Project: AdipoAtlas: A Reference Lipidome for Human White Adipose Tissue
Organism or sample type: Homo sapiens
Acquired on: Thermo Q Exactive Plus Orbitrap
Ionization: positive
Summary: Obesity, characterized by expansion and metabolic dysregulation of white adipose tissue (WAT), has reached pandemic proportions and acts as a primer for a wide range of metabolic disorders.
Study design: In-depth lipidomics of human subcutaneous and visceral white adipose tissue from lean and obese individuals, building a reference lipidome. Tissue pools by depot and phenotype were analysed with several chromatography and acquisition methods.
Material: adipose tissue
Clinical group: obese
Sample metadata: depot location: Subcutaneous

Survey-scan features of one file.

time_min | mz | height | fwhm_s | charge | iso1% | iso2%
6.82 | 726.504 | 5.8e5 | 6 | 1 | 45 | -
6.82 | 372.746 | 3.3e5 | 7 | 3 | 47 | -
6.82 | 810.523 | 3.2e5 | 6 | 1 | 44 | -
6.82 | 843.547 | 2.8e5 | 15 | - | - | -
6.83 | 730.525 | 2.3e5 | 5 | - | - | -
6.84 | 706.573 | 8.6e5 | 6 | 1 | 51 | -
6.84 | 692.522 | 8.6e5 | 6 | 1 | 33 | -
6.84 | 202.994 | 7.4e5 | 79 | - | - | -
6.84 | 723.600 | 2.8e5 | 7 | - | - | -
6.84 | 844.049 | 2.7e5 | 8 | - | - | -
6.84 | 745.497 | 2.6e5 | 7 | - | - | -
6.84 | 772.549 | 2.2e5 | 7 | 1 | 42 | -
6.84 | 728.555 | 2.2e5 | 5 | 1 | 66 | -
6.86 | 776.580 | 3.1e5 | 7 | - | - | -
6.86 | 498.782 | 2.5e5 | 11 | - | - | -
6.87 | 193.986 | 4.3e5 | 57 | - | - | -
6.87 | 714.541 | 4.2e5 | 6 | - | - | -
6.87 | 700.488 | 2.5e5 | 6 | 1 | 35 | -
6.87 | 379.772 | 2.2e5 | 7 | - | - | -
6.88 | 175.985 | 1.9e6 | 81 | - | - | -
6.88 | 678.507 | 1.3e6 | 6 | 1 | 39 | 10
6.88 | 280.954 | 7.3e5 | 39 | - | - | -
6.88 | 198.951 | 3.9e5 | 49 | - | - | -
6.88 | 199.949 | 2.5e5 | 45 | - | - | -
6.89 | 692.559 | 2.4e6 | 6 | 1 | 41 | 11
6.89 | 186.995 | 1.8e6 | 21 | 1 | 6 | -
6.89 | 268.998 | 9.1e5 | 21 | 1 | 10 | -
6.89 | 158.154 | 8.6e5 | 50 | - | - | -
6.89 | 344.985 | 4.5e5 | 30 | - | - | -
6.89 | 520.795 | 3.8e5 | 31 | 2 | 65 | -
6.89 | 568.376 | 3.1e5 | 13 | 3 | 105 | -
6.89 | 156.042 | 2.1e5 | 6 | - | - | -
6.89 | 177.981 | 7.1e5 | 37 | - | - | -
6.89 | 519.320 | 4.4e5 | 35 | - | - | -
6.89 | 362.957 | 2.7e5 | 21 | - | - | -
6.90 | 529.682 | 3.8e5 | 13 | - | - | -
6.90 | 281.952 | 2.5e5 | 32 | - | - | -
6.91 | 774.564 | 3.3e5 | 10 | 1 | 44 | -
6.91 | 218.010 | 2.3e5 | 35 | - | - | -
6.94 | 158.973 | 2.2e6 | 23 | - | - | -
6.94 | 245.079 | 2.3e5 | 37 | - | - | -
6.95 | 176.023 | 8.3e5 | 50 | - | - | -
6.95 | 785.505 | 7.5e5 | 19 | 1 | 40 | -
6.95 | 214.084 | 5.6e5 | 12 | - | - | -
6.95 | 297.991 | 2.8e5 | 44 | - | - | -
6.96 | 180.978 | 2.3e6 | 50 | 1 | 5 | -
6.96 | 211.012 | 1.2e6 | 60 | - | - | -
6.96 | 176.983 | 7.1e5 | 59 | - | - | -
6.97 | 199.189 | 9.4e5 | 44 | - | - | -
6.97 | 282.950 | 3.0e5 | 35 | - | - | -
6.97 | 157.084 | 2.7e5 | 46 | - | - | -
6.98 | 786.007 | 6.2e5 | 19 | - | - | -
6.98 | 511.328 | 4.8e5 | 6 | 2 | 66 | -
6.98 | 530.016 | 3.3e5 | 11 | - | - | -
6.99 | 198.989 | 6.0e5 | 50 | - | - | -
7.00 | 559.033 | 8.5e5 | 25 | - | - | -
7.01 | 199.039 | 2.3e6 | 50 | - | - | -
7.01 | 262.982 | 1.3e6 | 40 | - | - | -
7.01 | 183.062 | 1.1e6 | 48 | - | - | -
7.01 | 222.005 | 1.1e6 | 48 | 1 | 10 | -
7.01 | 247.004 | 3.0e5 | 33 | - | - | -
7.02 | 559.701 | 3.7e5 | 26 | - | - | -
7.02 | 830.535 | 2.6e5 | 15 | - | - | -
7.02 | 453.293 | 2.4e5 | 6 | 2 | 44 | -
7.02 | 179.035 | 2.4e5 | 23 | - | - | -
7.03 | 474.291 | 4.7e5 | 24 | - | - | -
7.04 | 217.050 | 5.0e5 | 33 | - | - | -
7.07 | 559.367 | 6.7e5 | 22 | - | - | -
7.07 | 829.531 | 6.1e5 | 16 | - | - | -
7.07 | 543.310 | 2.7e5 | 22 | - | - | -
7.08 | 821.534 | 2.3e5 | 19 | 2 | 86 | -
7.09 | 162.969 | 5.4e5 | 68 | - | - | -
7.10 | 214.085 | 6.9e5 | 10 | - | - | -
7.10 | 214.085 | 6.0e5 | 9 | - | - | -
7.10 | 542.808 | 4.8e5 | 29 | - | - | -
7.10 | 553.338 | 4.7e5 | 7 | 2 | 60 | -
7.11 | 201.072 | 5.2e5 | 35 | - | - | -
7.12 | 474.793 | 2.7e5 | 21 | - | - | -
7.14 | 223.096 | 3.5e5 | 73 | - | - | -
7.15 | 166.084 | 6.6e5 | 6 | 1 | 9 | -
7.15 | 170.129 | 4.6e5 | 50 | - | - | -
7.16 | 574.377 | 3.9e5 | 36 | - | - | -
7.16 | 173.079 | 2.2e5 | 45 | - | - | -
7.17 | 523.273 | 2.6e5 | 25 | - | - | -
7.19 | 166.052 | 3.7e5 | 56 | - | - | -
7.20 | 545.286 | 3.6e5 | 23 | - | - | -
7.21 | 474.255 | 3.6e5 | 6 | 1 | 23 | -
7.21 | 807.518 | 6.1e5 | 20 | 2 | 96 | -
7.21 | 583.052 | 3.2e5 | 12 | 3 | 82 | -
7.21 | 509.312 | 2.9e5 | 5 | 2 | 41 | -
7.21 | 541.835 | 2.3e5 | 24 | - | - | -
7.22 | 315.964 | 2.4e5 | 45 | - | - | -
7.23 | 184.145 | 5.9e5 | 54 | - | - | -
7.24 | 544.357 | 5.2e5 | 19 | 3 | 104 | -
7.25 | 346.712 | 2.2e5 | 4 | 2 | 30 | -
7.27 | 341.118 | 1.9e6 | 6 | 1 | 12 | -
7.27 | 342.212 | 1.7e6 | 6 | 1 | 17 | -
7.27 | 335.110 | 1.5e6 | 6 | 1 | 11 | 10
7.27 | 357.092 | 3.4e5 | 6 | - | - | -
7.27 | 335.102 | 6.2e5 | 6 | 1 | 17 | 24
7.27 | 531.817 | 2.7e5 | 10 | - | - | -
7.29 | 199.189 | 9.9e5 | 19 | - | - | -
7.33 | 398.202 | 2.7e5 | 10 | 1 | 20 | -
7.34 | 545.026 | 2.5e5 | 18 | - | - | -
7.35 | 573.708 | 7.5e5 | 36 | - | - | -
7.36 | 233.915 | 3.4e5 | 33 | - | - | -
7.37 | 158.973 | 2.0e6 | 12 | - | - | -
7.37 | 177.055 | 7.0e5 | 60 | - | - | -
7.37 | 852.046 | 3.9e5 | 16 | 1 | 21 | -
7.37 | 433.296 | 3.0e5 | 6 | 2 | 46 | -
7.37 | 567.299 | 2.4e5 | 15 | - | - | -
7.38 | 235.913 | 3.1e5 | 33 | - | - | -
7.40 | 574.042 | 7.0e5 | 34 | - | - | -
7.40 | 851.545 | 3.7e5 | 38 | 1 | 48 | -
7.40 | 189.073 | 3.1e5 | 39 | - | - | -
7.42 | 533.341 | 2.9e5 | 7 | 2 | 45 | -
7.43 | 568.376 | 2.5e5 | 12 | - | - | -
7.44 | 817.706 | 2.7e5 | 6 | - | - | -
7.45 | 475.306 | 2.4e5 | 8 | 2 | 49 | -
7.46 | 650.439 | 4.9e5 | 8 | 1 | 39 | 11
7.46 | 496.806 | 3.3e5 | 21 | 2 | 33 | -
7.47 | 816.703 | 1.3e6 | 9 | - | - | -
7.47 | 427.327 | 3.8e5 | 8 | 2 | 53 | -
7.47 | 837.682 | 3.7e5 | 12 | - | - | -
7.48 | 588.383 | 6.1e5 | 38 | 3 | 89 | -
7.48 | 214.085 | 5.3e5 | 12 | - | - | -
7.51 | 565.323 | 2.4e5 | 16 | - | - | -
7.52 | 597.727 | 2.6e5 | 18 | 3 | 109 | -
7.53 | 818.720 | 2.1e5 | 10 | - | - | -
7.54 | 199.999 | 2.3e6 | 16 | - | - | -
7.54 | 789.684 | 1.5e6 | 9 | 1 | 47 | 14
7.54 | 564.821 | 3.7e5 | 17 | 1 | 23 | -
7.54 | 803.700 | 2.5e5 | 9 | 1 | 57 | -
7.54 | 442.228 | 2.4e5 | 6 | - | - | -
7.54 | 575.351 | 2.3e5 | 7 | - | - | -
7.55 | 817.715 | 3.1e5 | 9 | - | - | -
7.57 | 612.402 | 2.1e5 | 8 | - | - | -
7.59 | 761.653 | 9.5e5 | 8 | 1 | 49 | 13
7.59 | 559.033 | 6.0e5 | 15 | - | - | -
7.59 | 849.681 | 2.7e5 | 7 | 1 | 55 | -
7.59 | 840.703 | 2.5e5 | 6 | - | - | -
7.60 | 755.604 | 3.4e5 | 6 | - | - | -
7.60 | 153.114 | 2.6e5 | 7 | - | - | -
7.62 | 825.684 | 8.0e5 | 7 | 1 | 47 | -
7.62 | 849.624 | 7.6e5 | 5 | 1 | 42 | -
7.62 | 184.073 | 6.3e5 | 3 | - | - | -
7.62 | 829.531 | 5.1e5 | 16 | 2 | 83 | -
7.62 | 839.700 | 5.0e5 | 7 | - | - | -
7.62 | 731.606 | 3.5e5 | 9 | - | - | -
7.63 | 851.640 | 8.5e5 | 10 | 1 | 63 | 13
7.63 | 874.059 | 2.4e5 | 29 | - | - | -
7.64 | 827.700 | 1.9e6 | 10 | - | - | -
7.64 | 425.311 | 1.8e6 | 8 | 2 | 58 | -
7.64 | 199.039 | 9.7e5 | 12 | - | - | -
7.64 | 841.716 | 5.8e5 | 11 | 1 | 68 | -
7.64 | 559.367 | 5.1e5 | 16 | 3 | 65 | -
7.64 | 831.651 | 2.9e5 | 8 | - | - | -
7.64 | 518.281 | 2.5e5 | 4 | 1 | 25 | -
7.65 | 434.298 | 2.9e5 | 8 | 2 | 59 | -
7.65 | 417.323 | 2.7e5 | 8 | - | - | -
7.66 | 158.154 | 6.8e5 | 2 | - | - | -
7.66 | 214.095 | 4.5e5 | 4 | - | - | -
7.66 | 232.120 | 3.8e5 | 62 | - | - | -
7.67 | 435.806 | 3.0e5 | 10 | - | - | -
7.68 | 822.653 | 4.3e5 | 10 | - | - | -
7.68 | 832.151 | 3.0e5 | 8 | 2 | 134 | -
7.69 | 426.821 | 1.3e6 | 11 | - | - | -
7.69 | 419.311 | 3.8e5 | 9 | 2 | 59 | -
7.69 | 418.832 | 3.2e5 | 7 | - | - | -
7.70 | 828.703 | 9.9e5 | 10 | - | - | -
7.70 | 818.641 | 2.7e5 | 6 | 2 | 68 | -
7.71 | 797.653 | 9.6e5 | 8 | 1 | 46 | -
7.71 | 158.154 | 7.1e5 | 9 | - | - | -
7.71 | 821.650 | 6.3e5 | 10 | - | - | -
7.71 | 214.095 | 5.1e5 | 22 | - | - | -
7.72 | 418.331 | 4.0e5 | 10 | - | - | -
7.72 | 719.606 | 2.7e5 | 8 | - | - | -
7.72 | 158.973 | 1.4e6 | 3 | - | - | -
7.72 | 175.985 | 1.4e6 | 23 | - | - | -
7.72 | 435.306 | 4.5e5 | 10 | - | - | -
7.72 | 372.272 | 3.0e5 | 7 | 2 | 48 | -
7.72 | 455.309 | 2.4e5 | 6 | - | - | -
7.74 | 783.637 | 2.0e6 | 7 | 1 | 54 | -
7.74 | 727.572 | 1.0e6 | 7 | 1 | 37 | 9
7.74 | 819.649 | 3.0e5 | 7 | 2 | 78 | -
7.74 | 873.557 | 2.9e5 | 9 | - | - | -
7.74 | 583.052 | 2.5e5 | 4 | - | - | -
7.75 | 807.634 | 2.1e6 | 7 | 1 | 53 | -
7.75 | 412.303 | 9.9e5 | 9 | 2 | 73 | -
7.75 | 589.052 | 3.8e5 | 8 | - | - | -
7.75 | 824.669 | 3.7e5 | 11 | - | - | -
7.76 | 803.690 | 1.5e6 | 11 | 1 | 18 | -
7.76 | 772.640 | 6.5e5 | 5 | - | - | -
7.76 | 829.715 | 5.7e5 | 12 | - | - | -
7.76 | 344.191 | 3.8e5 | 7 | - | - | -
7.76 | 823.609 | 2.4e5 | 7 | 1 | 51 | -
7.76 | 425.836 | 2.2e5 | 11 | 2 | 62 | -
7.78 | 691.574 | 2.8e5 | 6 | 1 | 34 | -
7.78 | 810.655 | 1.6e6 | 16 | - | - | -
7.78 | 771.637 | 1.2e6 | 6 | - | - | -
7.78 | 837.681 | 8.6e5 | 13 | 1 | 53 | -
7.78 | 823.666 | 6.5e5 | 13 | - | - | -
7.78 | 433.825 | 3.9e5 | 6 | 2 | 56 | -
7.78 | 795.634 | 3.2e5 | 9 | - | - | -
7.78 | 830.719 | 3.2e5 | 15 | - | - | -
7.78 | 806.135 | 2.2e5 | 7 | - | - | -
7.78 | 442.811 | 2.1e5 | 9 | - | - | -
7.79 | 831.694 | 7.0e5 | 8 | 1 | 65 | -
7.79 | 413.813 | 4.9e5 | 9 | - | - | -
7.79 | 755.606 | 4.4e5 | 7 | - | - | -
7.79 | 420.319 | 3.6e5 | 11 | 2 | 50 | -
7.79 | 825.624 | 2.7e5 | 10 | 1 | 72 | -
7.79 | 398.790 | 2.4e5 | 7 | - | - | -
7.79 | 170.027 | 2.1e5 | 39 | - | - | -
7.80 | 159.970 | 1.5e6 | 5 | - | - | -
7.80 | 214.097 | 2.2e5 | 3 | - | - | -
7.81 | 388.800 | 8.8e5 | 7 | 2 | 49 | -
7.82 | 781.619 | 1.8e6 | 7 | - | - | -
7.82 | 677.559 | 1.5e6 | 6 | 1 | 41 | -
7.82 | 737.640 | 1.3e6 | 6 | - | - | -
7.82 | 779.603 | 7.8e5 | 7 | 1 | 39 | -
7.82 | 398.288 | 4.8e5 | 6 | - | - | -
7.82 | 818.709 | 3.4e5 | 14 | - | - | -
7.82 | 776.602 | 2.9e5 | 5 | - | - | -
7.83 | 413.311 | 8.8e5 | 8 | - | - | -
7.83 | 399.296 | 6.0e5 | 8 | 2 | 48 | -
7.85 | 427.327 | 3.4e5 | 9 | 2 | 66 | -
7.85 | 158.154 | 7.1e5 | 8 | - | - | -
7.86 | 210.058 | 8.4e5 | 103 | - | - | -
7.86 | 782.622 | 7.8e5 | 8 | - | - | -
7.86 | 743.605 | 7.7e5 | 6 | 1 | 45 | -
7.86 | 752.575 | 7.2e5 | 5 | - | - | -
7.86 | 405.793 | 3.9e5 | 6 | 2 | 48 | -
7.86 | 300.301 | 3.3e5 | 7 | 1 | 22 | -
7.86 | 777.604 | 2.6e5 | 7 | - | - | -
7.86 | 393.258 | 2.2e5 | 4 | - | - | -
7.87 | 158.972 | 1.4e6 | 10 | - | - | -
7.87 | 385.280 | 9.9e5 | 6 | 2 | 43 | -
7.87 | 385.144 | 4.0e5 | 5 | - | - | -
7.88 | 384.272 | 8.0e5 | 5 | 2 | 46 | -
7.88 | 379.136 | 4.6e5 | 6 | - | - | -
7.88 | 397.804 | 2.6e5 | 6 | 2 | 55 | -
7.88 | 778.609 | 2.4e5 | 7 | 2 | 100 | -
7.89 | 363.162 | 2.0e6 | 5 | 1 | 18 | -
7.89 | 159.970 | 1.6e6 | 4 | - | - | -
7.89 | 212.074 | 1.6e6 | 163 | - | - | -
7.89 | 751.571 | 1.5e6 | 5 | - | - | -
7.89 | 158.012 | 1.4e6 | 5 | - | - | -
7.89 | 769.561 | 5.4e5 | 5 | 1 | 45 | -
7.89 | 386.238 | 5.3e5 | 5 | 1 | 17 | -
7.89 | 767.546 | 2.7e5 | 4 | 1 | 46 | -
7.90 | 341.180 | 1.4e6 | 6 | 1 | 16 | -
7.90 | 518.317 | 8.2e5 | 16 | 2 | 64 | -
7.90 | 573.707 | 5.6e5 | 8 | 1 | 23 | -
7.90 | 214.085 | 4.9e5 | 23 | - | - | -
7.90 | 737.065 | 3.0e5 | 5 | - | - | -
7.91 | 739.571 | 4.1e5 | 5 | 1 | 37 | -
7.91 | 851.544 | 3.8e5 | 14 | 2 | 91 | -
7.91 | 414.779 | 2.3e5 | 7 | 2 | 72 | -
7.91 | 442.228 | 5.0e5 | 15 | - | - | -
7.91 | 612.736 | 2.3e5 | 7 | - | - | -
7.92 | 736.564 | 5.5e5 | 3 | 1 | 18 | -
7.92 | 583.386 | 2.4e5 | 4 | - | - | -
7.93 | 159.970 | 1.3e6 | 7 | - | - | -
7.93 | 715.574 | 1.0e6 | 7 | 1 | 45 | -
7.94 | 185.077 | 3.0e5 | 3 | - | - | -
7.95 | 723.553 | 3.1e5 | 5 | - | - | -
7.95 | 574.377 | 2.8e5 | 18 | - | - | -
7.95 | 448.342 | 2.4e5 | 5 | 1 | 34 | -
7.95 | 1077.843 | 2.1e5 | 9 | - | - | -
7.96 | 392.781 | 2.3e5 | 10 | - | - | -
7.97 | 383.789 | 8.2e5 | 9 | 1 | 18 | -
7.97 | 164.128 | 6.5e5 | 7 | - | - | -
7.97 | 714.559 | 5.4e5 | 6 | 2 | 88 | -
7.97 | 801.542 | 4.8e5 | 9 | 1 | 74 | -
7.97 | 726.057 | 3.4e5 | 4 | - | - | -
7.97 | 401.762 | 3.4e5 | 9 | 2 | 66 | -
7.98 | 723.539 | 2.1e6 | 8 | 1 | 54 | -
7.98 | 722.548 | 1.7e6 | 7 | 2 | 97 | -
7.98 | 741.530 | 1.2e6 | 14 | 1 | 65 | 13
7.98 | 400.764 | 1.1e6 | 8 | 2 | 35 | -
7.98 | 370.257 | 1.0e6 | 9 | - | - | -
7.98 | 175.891 | 8.6e5 | 7 | 2 | 11 | -
7.98 | 721.539 | 6.2e5 | 7 | 2 | 96 | -
7.98 | 731.534 | 4.8e5 | 6 | 2 | 82 | -
7.98 | 1073.830 | 3.7e5 | 5 | 2 | 142 | -
7.98 | 176.142 | 3.5e5 | 7 | - | - | -
7.98 | 733.034 | 3.0e5 | 7 | - | - | -
7.98 | 785.565 | 2.9e5 | 8 | 1 | 49 | -
7.98 | 724.053 | 2.7e5 | 7 | - | - | -
7.98 | 1076.839 | 2.2e5 | 7 | 2 | 79 | -
7.98 | 574.042 | 5.0e5 | 15 | - | - | -
7.98 | 372.268 | 4.3e5 | 9 | - | - | -
7.98 | 379.243 | 2.5e5 | 9 | - | - | -
7.99 | 603.393 | 4.6e5 | 7 | - | - | -
7.99 | 739.514 | 2.7e5 | 12 | - | - | -
7.99 | 362.268 | 2.3e5 | 5 | 2 | 58 | -
7.99 | 763.549 | 2.2e5 | 9 | 2 | 101 | -
7.99 | 761.627 | 2.2e5 | 9 | - | - | -
8.00 | 391.778 | 2.0e6 | 8 | 2 | 48 | -
8.00 | 732.535 | 4.4e5 | 8 | - | - | -
8.00 | 703.624 | 2.9e5 | 8 | - | - | -
8.01 | 215.096 | 2.3e5 | 5 | - | - | -
8.01 | 401.766 | 2.2e5 | 5 | - | - | -
8.02 | 715.539 | 2.6e5 | 7 | 2 | 78 | -
8.02 | 731.026 | 2.2e5 | 6 | - | - | -
8.03 | 711.541 | 9.2e5 | 8 | 1 | 47 | 17
8.03 | 636.496 | 3.7e5 | 8 | 1 | 46 | -
8.03 | 563.848 | 2.5e5 | 13 | - | - | -
8.04 | 428.373 | 1.1e6 | 6 | 1 | 26 | -
8.04 | 687.544 | 6.5e5 | 6 | 1 | 52 | -
8.04 | 678.553 | 5.9e5 | 6 | 1 | 18 | -
8.04 | 721.585 | 5.2e5 | 6 | - | - | -
8.04 | 384.290 | 5.0e5 | 11 | - | - | -
8.04 | 370.758 | 4.2e5 | 11 | - | - | -
8.04 | 675.574 | 2.4e5 | 8 | - | - | -
8.04 | 164.128 | 5.6e5 | 6 | - | - | -
8.04 | 603.727 | 2.8e5 | 13 | - | - | -
8.04 | 486.254 | 2.5e5 | 5 | - | - | -
8.04 | 1060.317 | 2.2e5 | 5 | - | - | -
8.05 | 158.012 | 1.3e6 | 9 | - | - | -
8.05 | 214.095 | 6.5e5 | 16 | - | - | -
8.06 | 708.532 | 3.8e5 | 6 | 2 | 99 | -
8.06 | 364.256 | 3.4e5 | 6 | 2 | 42 | -
8.07 | 159.970 | 1.5e6 | 4 | - | - | -
8.07 | 357.249 | 9.3e5 | 5 | 2 | 51 | -
8.07 | 760.585 | 2.4e5 | 18 | 1 | 58 | -
8.07 | 722.588 | 2.4e5 | 6 | - | - | -
8.08 | 673.528 | 2.4e6 | 6 | 1 | 43 | -
8.08 | 377.762 | 4.9e5 | 5 | 2 | 52 | -
8.08 | 603.058 | 3.9e5 | 10 | - | - | -
8.08 | 369.773 | 2.3e5 | 7 | 2 | 57 | -
8.08 | 386.748 | 2.2e5 | 6 | - | - | -
8.09 | 713.499 | 5.1e5 | 7 | 1 | 41 | -
8.10 | 158.013 | 1.4e6 | 4 | - | - | -
8.10 | 661.528 | 8.8e5 | 6 | 1 | 39 | 10
8.10 | 694.516 | 2.1e5 | 7 | 1 | 68 | 39
8.11 | 508.376 | 1.5e6 | 6 | 1 | 28 | 5
8.11 | 171.149 | 6.3e5 | 117 | - | - | -
8.11 | 575.843 | 2.2e5 | 6 | - | - | -
8.12 | 598.061 | 2.1e5 | 18 | - | - | -
8.13 | 199.189 | 1.1e6 | 4 | - | - | -
8.13 | 617.734 | 3.6e5 | 13 | - | - | -
8.15 | 424.342 | 1.7e6 | 6 | 1 | 28 | -
8.15 | 158.013 | 1.4e6 | 2 | - | - | -
8.15 | 343.233 | 1.3e6 | 6 | 2 | 33 | -
8.15 | 363.746 | 6.5e5 | 7 | 2 | 41 | -
8.15 | 695.018 | 3.3e5 | 5 | - | - | -
8.16 | 685.468 | 1.2e6 | 6 | 1 | 38 | -
8.16 | 585.360 | 1.1e6 | 48 | - | - | -
8.16 | 719.570 | 9.6e5 | 7 | 1 | 54 | -
8.16 | 158.154 | 7.4e5 | 9 | - | - | -
8.16 | 372.733 | 2.3e5 | 8 | 2 | 54 | -
8.17 | 355.758 | 3.3e5 | 8 | 2 | 53 | -
8.17 | 214.096 | 4.4e5 | 4 | - | - | -
8.18 | 159.970 | 1.6e6 | 6 | - | - | -
8.18 | 158.013 | 1.6e6 | 4 | - | - | -
8.18 | 214.085 | 7.6e5 | 9 | - | - | -
8.19 | 506.361 | 2.1e6 | 7 | 1 | 34 | 4
8.19 | 717.554 | 4.7e5 | 7 | - | - | -
8.20 | 214.085 | 6.6e5 | 6 | - | - | -
8.20 | 280.954 | 2.1e5 | 34 | - | - | -
8.21 | 588.383 | 4.7e5 | 19 | 3 | 104 | -
8.21 | 494.361 | 4.2e5 | 6 | 1 | 32 | -
8.21 | 566.322 | 3.2e5 | 5 | - | - | -
8.21 | 873.558 | 2.3e5 | 9 | 1 | 54 | -
8.22 | 544.340 | 1.9e6 | 7 | 1 | 31 | -
8.22 | 540.330 | 1.1e6 | 22 | 2 | 54 | -
8.22 | 262.982 | 3.5e5 | 29 | - | - | -
8.23 | 158.973 | 1.5e6 | 11 | - | - | -
8.23 | 398.327 | 1.5e6 | 6 | 1 | 23 | -
8.23 | 158.013 | 1.4e6 | 2 | - | - | -
8.24 | 388.218 | 3.3e5 | 7 | - | - | -
8.25 | 165.051 | 2.5e6 | 34 | - | - | -
8.25 | 199.999 | 2.1e6 | 114 | - | - | -
8.25 | 546.354 | 1.1e6 | 6 | 1 | 26 | -
8.25 | 199.189 | 1.0e6 | 5 | - | - | -
8.25 | 222.005 | 5.2e5 | 28 | - | - | -
8.25 | 608.847 | 3.0e5 | 26 | 1 | 23 | -
8.25 | 589.052 | 2.6e5 | 7 | - | - | -
8.26 | 502.327 | 1.4e6 | 6 | 1 | 27 | -
8.26 | 199.039 | 1.1e6 | 19 | - | - | -
8.26 | 518.301 | 4.1e5 | 5 | 1 | 33 | -
8.26 | 541.333 | 2.4e5 | 12 | - | - | -
8.27 | 214.085 | 5.6e5 | 2 | - | - | -
8.28 | 506.325 | 2.5e5 | 28 | - | - | -
8.29 | 551.381 | 2.3e6 | 6 | 1 | 27 | 5
8.29 | 284.177 | 2.8e5 | 5 | 2 | 34 | -
8.30 | 528.393 | 1.1e6 | 6 | - | - | -
8.30 | 567.355 | 5.9e5 | 6 | 1 | 35 | 11
8.31 | 158.013 | 1.7e6 | 4 | - | - | -
8.31 | 159.970 | 1.6e6 | 8 | - | - | -
8.31 | 158.973 | 1.6e6 | 13 | - | - | -
8.33 | 180.978 | 1.1e6 | 102 | - | - | -
8.33 | 199.039 | 9.6e5 | 9 | - | - | -
8.33 | 370.295 | 7.6e5 | 6 | 1 | 17 | -
8.33 | 170.129 | 2.9e5 | 105 | - | - | -
8.35 | 618.068 | 3.5e5 | 11 | - | - | -
8.36 | 491.210 | 3.7e5 | 9 | 1 | 22 | -
8.36 | 572.371 | 2.4e5 | 6 | 1 | 37 | -
